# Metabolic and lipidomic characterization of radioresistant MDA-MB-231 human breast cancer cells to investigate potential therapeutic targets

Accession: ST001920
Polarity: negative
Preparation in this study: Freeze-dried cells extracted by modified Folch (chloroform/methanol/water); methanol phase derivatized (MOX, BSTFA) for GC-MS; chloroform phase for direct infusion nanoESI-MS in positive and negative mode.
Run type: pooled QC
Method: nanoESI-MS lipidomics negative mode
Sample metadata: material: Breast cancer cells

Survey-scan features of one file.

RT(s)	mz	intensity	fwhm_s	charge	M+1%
49	640.7	1.6e3	1	-	-
49	1062.2	2.9e3	8	-	-
49	783.2	2.4e3	3	-	-
49	1062.9	2.3e3	3	1	98
49	638.1	2.3e3	6	-	-
49	859.6	1.9e3	3	-	-
49	622.5	1.8e3	1	-	-
49	644.1	1.8e3	7	-	-
49	1072.6	1.7e3	2	-	-
49	617.2	4.0e3	8	-	-
49	579.9	3.8e3	3	-	-
49	1087.3	2.6e3	15	-	-
49	647.2	1.8e3	3	-	-
49	836.5	3.9e3	6	1	56
49	538.4	3.5e3	1	-	-
49	626.0	2.5e3	2	-	-
49	628.1	2.4e3	5	1	66
49	693.5	2.3e3	3	-	-
49	778.5	2.2e3	8	-	-
49	604.8	2.0e3	3	-	-
49	572.2	1.8e3	2	-	-
49	861.6	4.1e3	7	-	-
49	615.0	3.2e3	8	-	-
49	598.2	3.2e3	5	-	-
49	819.5	3.1e3	6	-	-
49	804.3	2.8e3	4	-	-
49	581.8	2.6e3	1	-	-
49	815.7	1.7e3	3	-	-
49	829.6	1.7e3	2	-	-
49	655.3	1.6e3	1	-	-
49	567.6	4.4e3	2	-	-
49	835.8	4.3e3	2	-	-
49	1068.3	2.3e3	5	-	-
49	648.1	2.2e3	9	-	-
49	811.5	2.0e3	5	-	-
49	708.3	1.9e3	2	-	-
49	873.5	1.8e3	3	-	-
49	604.9	1.8e3	3	-	-
49	720.6	1.6e3	3	-	-
49	761.8	4.2e3	6	-	-
49	579.1	3.2e3	3	-	-
49	508.6	3.0e3	2	-	-
49	1038.1	2.5e3	11	-	-
49	771.7	1.8e3	5	-	-
49	648.2	1.8e3	4	-	-
49	643.0	1.7e3	2	-	-
49	776.5	3.6e3	5	-	-
49	606.2	3.5e3	8	-	-
49	784.6	3.1e3	4	-	-
49	539.6	3.0e3	2	-	-
49	577.3	2.6e3	5	-	-
49	549.4	2.4e3	4	-	-
49	619.3	2.3e3	3	-	-
49	484.1	2.2e3	6	-	-
49	1014.7	2.0e3	1	-	-
49	845.4	2.0e3	2	-	-
49	656.2	1.9e3	1	-	-
49	1070.7	1.8e3	2	-	-
49	716.7	1.6e3	1	-	-
49	483.1	1.6e3	2	-	-
50	632.7	2.9e3	22	-	-
50	834.9	2.5e3	4	-	-
50	1064.8	2.5e3	2	-	-
50	831.1	2.4e3	4	-	-
50	599.1	2.4e3	7	-	-
50	1042.4	2.2e3	6	-	-
50	816.3	2.0e3	5	-	-
50	1033.2	1.7e3	2	-	-
50	523.1	1.7e3	3	-	-
50	633.0	2.7e3	4	-	-
50	883.6	2.7e3	6	-	-
50	508.0	1.8e3	3	-	-
50	765.5	1.8e3	1	-	-
50	614.0	4.2e3	10	-	-
50	534.2	4.0e3	4	-	-
50	550.0	3.5e3	4	-	-
50	889.6	3.1e3	5	1	62
50	552.1	2.9e3	7	-	-
50	615.0	2.8e3	5	-	-
50	1039.8	2.8e3	1	1	95
50	549.0	2.5e3	9	-	-
50	654.7	2.3e3	2	-	-
50	837.4	2.2e3	8	1	78
50	812.5	2.1e3	9	1	72
50	793.4	2.0e3	2	-	-
50	627.0	1.9e3	2	-	-
50	830.7	1.8e3	4	-	-
50	1034.4	1.8e3	2	-	-
50	570.8	1.7e3	2	-	-
50	404.2	1.7e3	1	-	-
50	657.0	1.6e3	4	-	-
50	985.5	1.6e3	1	-	-
50	590.1	4.5e3	5	-	-
50	1063.3	2.9e3	14	-	-
50	600.0	2.8e3	7	-	-
50	820.6	2.8e3	5	-	-
50	617.4	2.6e3	2	-	-
50	631.7	2.6e3	7	-	-
50	1038.5	2.5e3	8	-	-
50	620.9	2.2e3	6	-	-
